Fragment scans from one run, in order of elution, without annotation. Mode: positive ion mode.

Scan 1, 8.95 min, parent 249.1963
Masse 249.198, Int. 100
Masse 231.139, Int. 23
Masse 189.128, Int. 21
Masse 175.058, Int. 16
Masse 126.091, Int. 16
Masse 203.143, Int. 15
Masse 231.174, Int. 13
Masse 207.140, Int. 13
Masse 119.086, Int. 13
Masse 163.058, Int. 13
Masse 107.086, Int. 12
Masse 133.101, Int. 12
Masse 87.044, Int. 12
Masse 98.097, Int. 12
Masse 121.101, Int. 11
Masse 121.065, Int. 11
Masse 161.133, Int. 10
Masse 189.164, Int. 10
Masse 221.202, Int. 10
Masse 191.143, Int. 9
Masse 145.101, Int. 9
Masse 173.132, Int. 9
Masse 114.092, Int. 9
Masse 147.117, Int. 8
Masse 95.086, Int. 8
Masse 93.070, Int. 8
Masse 191.107, Int. 8
Masse 105.070, Int. 8

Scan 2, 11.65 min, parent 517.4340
Masse 517.436, Int. 100
Masse 109.101, Int. 12
Masse 200.165, Int. 8
Masse 485.408, Int. 8
Masse 95.085, Int. 7
Masse 93.070, Int. 6
Masse 161.133, Int. 6
Masse 339.912, Int. 6
Masse 110.105, Int. 6
Masse 438.898, Int. 5
Masse 289.841, Int. 5
Masse 133.103, Int. 5
Masse 210.899, Int. 5
Masse 142.983, Int. 5

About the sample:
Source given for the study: environmental samples
MS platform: Q Exactive
Study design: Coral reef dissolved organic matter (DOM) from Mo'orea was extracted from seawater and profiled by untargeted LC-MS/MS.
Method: Q Exactive LC-MS/MS, PPL extract
Material: seawater DOM (PPL extract)
Setting: coral reef, Mo'orea
Title: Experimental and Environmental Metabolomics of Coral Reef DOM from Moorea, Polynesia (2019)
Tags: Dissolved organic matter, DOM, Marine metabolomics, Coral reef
